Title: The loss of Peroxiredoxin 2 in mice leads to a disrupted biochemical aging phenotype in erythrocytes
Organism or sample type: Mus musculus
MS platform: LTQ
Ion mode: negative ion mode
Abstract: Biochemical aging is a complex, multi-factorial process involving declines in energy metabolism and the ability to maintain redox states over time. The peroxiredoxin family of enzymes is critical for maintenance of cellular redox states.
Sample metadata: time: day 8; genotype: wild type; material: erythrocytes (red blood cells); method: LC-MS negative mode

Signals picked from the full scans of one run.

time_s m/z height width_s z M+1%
307 523.9 2.0e3 2 - -
307 702.4 1.5e3 6 - -
307 464.2 1.4e3 6 - -
307 459.0 1.4e3 2 - -
307 700.5 1.2e3 7 - -
307 471.2 1.1e3 4 - -
308 140.2 2.0e3 7 - -
308 273.2 5.7e3 3 - -
308 116.2 3.3e3 20 - -
308 174.3 3.0e3 7 - -
308 517.3 2.3e3 3 - -
308 540.4 1.6e3 3 - -
308 546.2 1.6e3 4 - -
308 495.1 1.4e3 7 - -
308 465.7 1.2e3 7 - -
309 301.1 8.3e3 3 - -
309 263.2 8.3e3 2 - -
309 713.3 2.3e3 3 - -
309 304.5 2.3e3 3 - -
309 410.3 1.7e3 8 - -
309 580.5 1.6e3 2 - -
309 601.8 1.5e3 4 - -
309 662.0 1.2e3 3 - -
309 468.6 1.2e3 7 - -
309 557.3 1.2e3 5 - -
309 389.3 8.0e3 2 - -
309 659.9 2.0e3 3 - -
309 869.0 1.3e3 4 - -
309 527.3 1.2e3 6 - -
309 885.3 1.0e3 7 - -
309 370.6 8.6e3 3 - -
309 712.1 2.7e3 7 - -
309 398.6 1.8e3 3 - -
309 501.3 1.8e3 5 - -
309 480.4 1.6e3 5 - -
309 476.5 1.3e3 3 - -
309 437.9 1.0e3 4 - -
310 285.3 7.3e3 4 - -
310 432.2 3.4e3 3 - -
310 745.1 1.4e3 3 - -
310 481.3 1.3e3 5 - -
310 456.3 1.3e3 2 - -
310 516.0 1.3e3 3 - -
310 854.3 1.2e3 7 - -
310 552.4 1.2e3 3 - -
310 783.3 1.2e3 3 - -
310 506.9 1.1e3 3 - -
310 424.2 4.2e3 5 - -
310 658.2 3.1e3 3 - -
310 204.2 1.6e3 7 - -
310 579.3 1.5e3 3 - -
310 633.9 1.3e3 4 - -
310 541.6 1.2e3 5 - -
310 749.3 9.5e2 3 - -
311 265.4 1.2e4 2 - -
311 291.2 9.5e3 4 - -
311 144.2 6.1e3 6 - -
311 656.3 3.6e3 3 - -
311 352.5 3.5e3 7 - -
311 272.4 2.8e3 3 - -
311 142.2 2.1e3 6 - -
311 490.9 2.0e3 2 - -
311 885.0 1.5e3 4 - -
311 644.5 1.4e3 3 - -
311 553.4 1.3e3 3 - -
311 543.2 1.1e3 3 - -
311 538.4 1.1e3 3 - -
311 355.3 8.9e3 3 - -
311 271.3 8.2e3 11 - -
311 380.3 5.6e3 3 - -
311 756.1 4.7e3 1 1 37
311 288.1 3.5e3 3 - -
311 488.4 2.8e3 3 - -
311 396.9 2.7e3 3 - -
311 818.1 2.6e3 6 - -
311 519.2 2.3e3 3 - -
311 322.3 1.9e3 6 - -
311 421.1 1.8e3 2 - -
311 490.4 1.8e3 4 - -
311 234.6 1.8e3 3 - -
311 485.5 1.3e3 4 - -
311 566.2 1.1e3 6 - -
312 305.2 1.2e4 3 - -
312 268.4 4.4e3 2 - -
312 356.6 3.8e3 4 - -
312 392.9 3.7e3 5 - -
312 477.1 2.2e3 3 - -
312 361.1 2.1e3 2 - -
312 512.8 2.0e3 4 - -
312 639.4 1.7e3 4 - -
312 472.4 1.7e3 3 - -
312 458.3 1.6e3 4 - -
312 524.0 1.5e3 3 - -
312 422.3 1.4e3 7 - -
312 719.7 1.2e3 3 - -
312 856.0 1.1e3 2 - -
312 464.8 9.4e3 3 1 15
312 105.9 8.4e3 8 - -
312 306.2 5.3e3 2 - -
312 457.4 2.8e3 3 - -
312 548.3 1.9e3 4 - -
312 276.0 1.3e3 4 - -
312 871.5 1.2e3 3 - -
312 698.3 1.0e3 3 - -
313 404.3 1.2e4 2 - -
313 320.4 9.6e3 2 - -
313 211.2 9.2e3 5 - -
313 230.1 4.9e3 4 - -
313 391.3 4.8e3 2 - -
313 247.2 2.8e3 5 - -
313 234.2 2.3e3 5 - -
313 748.6 2.2e3 4 - -
313 740.3 1.8e3 3 - -
313 584.1 1.7e3 5 - -
313 406.3 8.5e3 2 - -
313 221.3 8.2e3 3 - -
313 399.2 8.2e3 2 - -
313 770.2 6.9e3 2 1 71
313 220.3 5.2e3 11 - -
313 411.2 4.0e3 5 - -
313 462.4 3.2e3 4 - -
313 357.4 2.6e3 3 - -
313 662.6 2.0e3 2 - -
313 260.3 1.9e3 5 - -
313 500.4 1.8e3 6 - -
313 534.6 1.8e3 4 - -
313 363.2 8.6e3 4 - -
313 264.2 6.9e3 3 - -
313 245.1 5.3e3 2 - -
313 459.3 4.1e3 2 - -
313 168.1 3.7e3 20 - -
313 860.8 3.0e3 3 - -
313 496.2 2.8e3 2 - -
313 411.4 2.8e3 6 - -
313 374.1 2.4e3 7 - -
313 567.4 2.1e3 6 - -
313 776.3 1.8e3 2 - -
314 425.3 4.3e3 7 - -
314 874.3 4.3e3 2 - -
314 625.3 2.3e3 4 - -
314 450.1 1.5e3 3 - -
314 525.2 9.4e3 2 - -
314 477.7 8.0e3 5 - -
314 515.3 7.4e3 3 - -
314 373.3 4.4e3 6 - -
314 509.4 3.3e3 4 - -
314 630.1 2.7e3 4 - -
314 128.2 2.2e3 19 - -
314 764.0 2.1e3 3 - -
315 454.3 1.2e4 2 - -
315 314.3 1.0e4 5 - -
315 358.5 9.5e3 2 - -
315 369.3 8.0e3 4 - -
315 262.3 5.4e3 2 - -
315 438.3 5.2e3 3 - -
315 394.3 5.0e3 4 - -
315 845.4 4.7e3 5 - -
315 372.2 4.2e3 4 - -
315 748.2 3.5e3 2 - -
315 883.9 3.0e3 3 - -
315 674.4 2.9e3 4 - -
315 663.7 2.6e3 4 - -
315 510.3 2.6e3 3 - -
315 451.6 2.6e3 5 - -
315 664.9 2.0e3 4 - -
315 503.2 1.8e3 3 - -
315 289.2 1.3e4 3 - -
315 485.3 1.1e4 6 - -
315 472.2 9.0e3 4 - -
315 338.5 8.6e3 2 - -
315 268.4 8.4e3 2 - -
315 508.5 5.2e3 2 - -
315 460.5 4.8e3 5 - -
315 205.2 4.4e3 12 - -
315 428.3 4.2e3 2 - -
315 408.7 4.2e3 5 - -
315 862.1 3.9e3 2 - -
315 451.2 3.8e3 4 - -
315 356.2 3.5e3 7 - -
315 408.0 3.5e3 4 - -
315 875.7 3.3e3 4 - -
315 203.1 3.1e3 12 - -
315 324.4 2.9e3 4 - -
315 650.6 2.9e3 4 - -
315 771.8 2.5e3 3 - -
315 692.2 2.1e3 2 - -
315 551.3 1.9e3 4 - -
315 713.3 1.4e3 2 - -
315 110.3 1.2e3 10 - -
315 721.4 1.1e3 3 - -
316 442.5 1.2e4 3 - -
316 418.3 1.2e4 6 - -
316 417.2 1.1e4 4 - -
316 243.2 1.1e4 3 - -
316 761.5 8.2e3 2 1 54
316 347.4 7.2e3 4 - -
316 483.3 5.6e3 2 - -
316 537.3 3.1e3 2 - -
316 746.4 3.1e3 1 - -
316 505.4 3.0e3 4 - -
